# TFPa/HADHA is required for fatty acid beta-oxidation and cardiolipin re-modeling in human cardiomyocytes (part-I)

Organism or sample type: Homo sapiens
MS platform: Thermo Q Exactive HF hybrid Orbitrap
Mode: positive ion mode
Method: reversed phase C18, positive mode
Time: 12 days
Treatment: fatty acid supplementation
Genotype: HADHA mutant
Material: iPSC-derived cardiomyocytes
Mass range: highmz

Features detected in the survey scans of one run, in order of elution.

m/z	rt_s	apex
1617.2363	342	2.9e5
1623.2110	342	1.6e5
1219.8045	342	5.4e5
1551.1690	342	2.6e5
1669.1588	342	1.5e5
1993.3779	343	1.5e5
1613.2371	343	1.3e5
1446.1289	343	3.5e5
1571.1522	343	3.3e5
1593.1206	343	1.5e5
1963.3535	344	1.1e5
1761.2530	344	6.3e4
1486.1170	345	4.9e5
1553.1671	345	2.9e5
1504.8880	345	2.4e5
1640.1974	345	1.9e5
1760.7475	345	1.5e5
1887.8860	345	1.2e5
1891.3817	345	1.1e5
1700.2598	345	1.0e5
1429.0569	345	1.0e5
1903.3945	345	5.8e4
1452.0750	345	4.4e5
1502.0876	345	2.9e5
1900.8899	345	1.4e5
1925.3933	345	1.3e5
1932.8981	345	1.2e5
1805.2634	345	1.2e5
1619.1368	346	4.6e5
1610.1250	346	3.6e5
1617.1281	346	3.1e5
1654.1947	346	2.9e5
1427.0465	346	1.8e5
1485.1123	346	1.3e5
1933.4002	346	1.2e5
1945.4014	346	1.1e5
1937.3976	346	6.8e4
1921.3906	346	6.0e4
1598.1928	346	3.2e5
1511.1232	346	1.5e5
1832.2913	346	1.4e5
1912.3808	346	1.3e5
1983.4171	346	1.1e5
1925.8978	346	1.1e5
1905.3943	346	1.0e5
1949.9006	346	1.0e5
1859.3097	346	9.9e4
1930.8959	346	8.8e4
1938.9011	346	8.8e4
1961.4088	346	7.8e4
1554.1168	347	5.7e5
1508.1957	347	2.3e5
1632.1242	347	2.1e5
1946.9157	347	1.3e5
1604.1773	347	9.2e4
1935.9019	347	7.0e4
1552.0963	347	4.7e5
1289.8465	347	3.7e5
1680.2124	347	1.6e5
1955.4155	347	1.0e5
1960.9148	347	9.9e4
1979.9213	347	9.5e4
1646.1649	347	9.4e4
1948.4124	347	9.3e4
1922.8952	347	8.8e4
1971.9087	347	8.5e4
1956.9003	347	8.3e4
1952.4087	347	8.1e4
1942.9012	347	8.1e4
1968.4140	347	7.6e4
1969.9089	347	7.2e4
1934.4000	347	7.0e4
1995.4156	347	6.9e4
1940.9038	347	6.8e4
1571.6147	347	6.4e4
1560.6065	347	6.2e4
1710.1840	347	6.0e4
1519.2157	348	6.1e5
1422.1270	348	2.3e5
1706.1495	348	8.8e4
1966.9163	348	7.8e4
1976.9076	348	7.8e4
1708.1548	348	6.9e4
1970.4072	348	6.9e4
1595.6252	348	6.1e4
1981.4054	348	6.1e4
1601.1030	348	5.9e4
1549.6210	348	5.4e4
1610.2452	348	6.1e5
1642.1273	348	3.1e5
1664.1130	348	8.2e4
1605.1600	348	7.3e4
1997.4160	348	6.9e4
1964.4084	348	6.0e4
1989.4085	348	5.6e4
1566.6217	348	5.6e4
1990.9179	348	4.5e4
1578.1052	349	2.9e5
1638.1714	349	2.7e5
1972.9066	349	7.5e4
1963.9157	349	6.8e4
1973.4058	349	6.4e4
1985.9095	349	5.0e4
1993.4094	349	4.9e4
1995.9072	349	4.6e4
1574.6312	349	4.2e4
1570.2350	349	2.2e5
1441.0197	349	1.9e5
1307.8151	349	9.4e4
1311.8297	349	9.4e4
1950.3983	349	9.0e4
1352.0500	349	7.4e4
1357.8331	349	7.2e4
1988.9145	349	7.0e4
1954.9034	349	6.7e4
1330.1004	349	6.5e4
1937.8978	349	6.3e4
1986.4129	349	5.7e4
1445.0831	349	5.2e4
1980.8995	349	5.1e4
1561.6235	349	4.4e4
1361.8657	349	4.1e4
1619.1149	350	6.2e4
1383.8474	350	6.0e4
1959.4030	350	5.6e4
1584.6219	350	5.4e4
1320.1153	350	9.0e4
1568.2203	351	5.4e5
1572.1311	351	5.3e5
1236.9635	351	4.3e5
1325.9023	351	2.2e5
1594.2316	351	2.2e5
1370.1330	351	1.3e5
1346.1307	351	1.3e5
1370.9553	351	1.0e5
1412.1407	351	9.6e4
1955.9025	351	8.0e4
1940.3749	351	7.9e4
1418.0218	351	7.9e4
1501.0737	351	7.1e4
1602.2010	351	5.9e4
1333.8320	351	5.6e4
1924.3950	351	5.2e4
1470.0932	351	4.3e5
1636.1449	351	2.4e5
1567.0955	351	2.1e5
1254.0705	351	2.0e5
1276.0519	351	1.4e5
1468.0787	351	1.4e5
1660.2652	351	1.3e5
1400.0448	351	1.2e5
1450.0517	351	1.1e5
1965.3647	351	1.0e5
1585.1243	351	1.0e5
1951.4117	351	8.4e4
1420.0759	351	8.0e4
1885.3639	351	8.0e4
1899.3844	351	7.6e4
1919.8941	351	7.0e4
1444.0877	351	6.6e4
1931.8993	351	6.5e4
1935.4021	351	6.4e4
1953.8880	351	6.3e4
1903.8831	351	5.6e4
1433.0120	351	5.0e4
1304.0853	351	4.8e4
1446.0894	352	6.0e5
1518.0936	352	5.4e5
1364.9886	352	4.7e5
1463.1190	352	4.5e5
1489.1389	352	2.6e5
1345.8319	352	1.3e5
1870.8723	352	1.3e5
1857.8628	352	9.3e4
1882.8748	352	9.0e4
1894.3764	352	7.5e4
1898.8845	352	7.5e4
1916.8829	352	7.5e4
1868.8675	352	7.5e4
1324.8526	352	6.7e4
1927.8922	352	6.1e4
1562.1477	352	5.5e5
1589.1335	352	3.1e5
1871.3722	352	1.4e5
1837.8576	352	1.0e5
1630.1762	352	1.0e5
1884.3801	352	1.0e5
1859.8618	352	1.0e5
1885.8888	352	9.8e4
1849.3616	352	9.2e4
1377.0286	352	9.0e4
1968.3838	352	7.9e4
1906.3843	352	7.4e4
1914.8923	352	6.3e4
1914.4037	352	6.2e4
1632.1970	353	5.9e5
1606.1808	353	3.2e5
1558.2214	353	2.1e5
1862.8637	353	1.8e5
1862.3635	353	1.6e5
